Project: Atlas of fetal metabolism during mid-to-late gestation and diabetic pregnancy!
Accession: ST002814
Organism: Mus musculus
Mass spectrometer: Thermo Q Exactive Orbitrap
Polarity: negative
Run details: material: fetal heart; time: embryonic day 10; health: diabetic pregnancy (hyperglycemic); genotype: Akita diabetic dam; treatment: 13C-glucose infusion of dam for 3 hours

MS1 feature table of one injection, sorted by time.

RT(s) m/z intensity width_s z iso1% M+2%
33 182.936 1.2e5 52 - - -
33 184.934 3.7e4 62 - - -
43 184.990 3.3e4 20 - - -
43 166.078 2.7e4 20 - - -
50 183.029 1.1e5 40 - - -
50 185.027 3.6e4 41 - - -
50 166.061 2.5e4 47 - - -
50 166.110 2.3e4 34 - - -
57 184.993 1.5e4 20 - - -
60 182.933 4.2e4 37 - - -
64 184.895 2.7e4 34 - - -
71 173.957 1.8e4 68 - - -
74 182.938 8.6e4 44 - - -
74 166.066 1.9e4 41 - - -
87 870.584 3.3e5 39 - - -
87 485.439 3.2e5 20 - - -
87 748.529 2.7e5 11 - - -
89 323.296 3.1e5 11 - - -
89 428.209 2.8e5 20 - - -
89 121.572 2.7e5 17 - - -
92 227.252 3.6e5 30 - - -
92 373.170 3.3e5 11 - - -
92 355.195 2.8e5 30 - - -
95 280.294 3.7e5 27 - - -
95 285.243 3.7e5 22 - - -
95 223.028 3.4e5 28 - - -
95 857.519 3.2e5 20 - - -
98 277.166 3.7e5 19 - - -
98 552.500 3.7e5 11 - - -
98 780.534 3.5e5 19 - - -
98 154.123 3.5e5 19 - - -
98 327.254 3.4e5 19 - - -
98 325.275 3.3e5 22 - - -
98 277.145 2.7e5 14 - - -
100 210.150 3.6e5 16 - - -
100 119.049 3.3e5 16 - - -
100 355.225 3.3e5 16 - - -
103 356.244 3.7e5 16 - - -
103 503.229 2.9e5 16 - - -
106 233.155 2.5e5 17 - - -
106 198.113 2.3e5 22 - - -
109 208.134 3.3e5 16 - - -
109 162.019 3.3e5 14 - - -
111 143.070 3.7e5 44 - - -
114 187.006 3.6e5 8 - - -
114 224.129 3.6e5 14 - - -
114 145.122 3.5e5 8 - - -
114 239.092 3.5e5 17 - - -
114 183.102 3.2e5 20 - - -
114 201.149 3.0e5 17 - - -
114 445.114 2.9e5 19 - - -
114 139.076 2.8e5 11 - - -
114 255.136 2.4e5 11 - - -
114 243.124 2.1e5 11 - - -
114 136.039 2.1e5 17 - - -
117 175.097 3.7e5 9 - - -
117 214.145 3.1e5 11 - - -
117 173.081 3.0e5 11 - - -
117 211.097 2.4e5 17 - - -
117 189.113 2.3e5 11 - - -
117 215.129 2.1e5 17 - - -
120 159.065 3.3e5 15 - - -
120 214.108 3.2e5 18 - - -
120 203.092 2.6e5 29 - - -
120 228.124 1.9e5 18 - - -
123 165.055 1.9e5 35 - - -
123 224.093 1.2e5 24 - - -
123 135.003 9.4e4 15 - - -
123 135.039 9.2e4 18 - - -
123 211.061 8.4e4 15 - - -
125 180.033 2.2e5 15 - - -
125 113.023 2.2e5 52 - - -
125 168.081 1.1e5 825 - - -
125 182.955 1.0e5 15 - - -
125 144.044 7.8e4 15 - - -
125 215.056 5.2e4 18 - - -
128 103.075 2.4e5 27 - - -
128 188.092 2.1e5 55 - - -
128 242.007 1.7e5 30 - - -
128 182.898 1.2e5 64 - - -
128 214.988 1.1e5 15 - - -
128 182.972 1.1e5 15 - - -
128 246.135 8.8e4 58 - - -
128 161.118 8.7e4 21 - - -
128 199.025 6.5e4 15 - - -
131 206.022 3.0e5 21 - - -
131 190.054 3.0e5 49 - - -
131 207.123 7.5e4 21 - - -
134 204.124 3.0e5 33 - - -
134 172.040 8.0e4 12 - - -
134 171.113 7.8e4 15 - - -
137 182.955 1.1e5 74 - - -
137 139.006 7.0e4 15 - - -
140 122.035 3.1e5 25 - - -
140 118.040 2.7e5 18 - - -
140 178.050 2.4e5 43 - - -
143 122.046 3.6e5 43 - - -
143 121.002 1.8e5 34 - - -
143 250.037 1.4e5 33 - - -
143 301.048 1.3e5 18 - - -
143 192.990 9.2e4 37 - - -
143 133.051 8.9e4 33 - - -
143 112.960 7.7e4 52 - - -
143 176.046 7.6e4 43 - - -
143 227.103 6.2e4 50 - - -
146 125.034 2.0e5 43 - - -
146 168.049 1.7e5 280 - - -
146 115.002 1.7e5 61 - - -
146 131.034 1.1e5 53 - - -
146 120.021 1.1e5 40 - - -
146 189.030 1.1e5 49 - - -
146 183.029 1.0e5 56 - - -
146 221.103 7.2e4 55 - - -
146 76.030 7.1e4 28 - - -
146 241.083 6.5e4 34 - - -
149 99.044 3.5e5 40 - - -
149 93.033 3.3e5 43 - - -
149 173.035 3.2e5 44 - - -
149 122.013 1.5e5 18 - - -
149 134.046 1.4e5 43 - - -
149 244.119 6.4e4 49 - - -
152 108.021 2.0e5 34 - - -
152 388.084 1.5e5 19 - - -
152 158.081 1.1e5 52 - - -
152 111.008 1.1e5 25 - - -
155 120.923 2.6e5 22 - - -
155 206.139 2.5e5 43 - - -
155 121.051 2.1e5 31 - - -
155 167.057 2.0e5 286 - - -
155 176.038 1.3e5 40 - - -
155 121.140 1.2e5 40 - - -
155 397.108 9.1e4 35 - - -
155 156.996 9.0e4 25 - - -
155 244.965 8.4e4 286 - - -
155 235.119 4.9e4 44 - - -
159 163.014 6.3e4 28 - - -
162 361.046 1.3e5 56 - - -
162 182.988 1.3e5 58 - - -
162 439.119 9.2e4 38 - - -
162 140.071 8.6e4 25 - - -
162 88.047 8.5e4 31 - - -
162 358.065 7.8e4 25 - - -
162 290.161 7.0e4 53 - - -
162 634.321 6.4e4 22 - - -
162 232.119 6.1e4 44 - - -
165 187.116 1.9e5 59 - - -
165 181.025 1.2e5 25 - - -
165 144.066 9.6e4 44 - - -
165 208.096 9.3e4 32 - - -
165 147.065 8.9e4 34 - - -
165 187.060 6.8e4 25 - - -
168 382.030 3.3e5 44 - - -
168 210.060 3.2e5 47 - - -
168 242.983 2.1e5 41 - - -
168 79.956 1.2e5 41 - - -
168 99.008 1.1e5 37 - - -
168 166.014 7.5e4 22 - - -
168 314.030 5.5e4 37 - - -
168 205.025 5.1e4 22 - - -
171 419.153 2.3e5 50 1 16 -
171 182.936 1.4e5 84 - - -
171 115.050 1.1e5 25 - - -
171 270.065 1.0e5 44 - - -
171 208.032 5.6e4 28 - - -
171 184.933 5.5e4 25 - - -
171 113.034 5.2e4 19 - - -
171 156.066 4.8e4 47 - - -
171 178.528 4.4e4 28 - - -
174 199.061 2.7e5 19 - - -
174 119.071 1.7e5 35 - - -
174 155.071 1.7e5 25 - - -
174 248.058 1.5e5 44 - - -
174 292.047 1.4e5 47 - - -
174 154.063 1.1e5 19 - - -
174 162.030 5.4e4 38 - - -
174 377.142 4.2e4 123 - - -
174 384.027 3.4e4 19 - - -
177 436.139 2.5e5 25 - - -
177 171.066 1.6e5 25 - - -
177 136.014 1.4e5 28 - - -
177 138.055 1.3e5 44 - - -
177 153.981 1.2e5 35 - - -
177 182.991 1.2e5 102 - - -
177 133.051 8.7e4 47 - - -
177 127.039 7.3e4 35 - - -
177 177.022 6.3e4 22 - - -
177 158.126 4.4e4 16 - - -
177 383.031 3.7e4 25 - - -
177 290.063 3.7e4 28 - - -
181 213.012 2.3e5 60 2 26 -
181 227.067 1.5e5 31 - - -
181 182.970 1.2e5 367 - - -
181 504.014 5.2e4 25 - - -
181 192.033 4.7e4 44 - - -
181 445.079 3.6e4 19 - - -
181 241.048 3.3e4 22 - - -
181 197.957 2.9e4 76 - - -
184 172.097 3.2e5 60 1 14 -
184 114.068 1.4e5 90 - - -
184 151.016 8.0e4 47 - - -
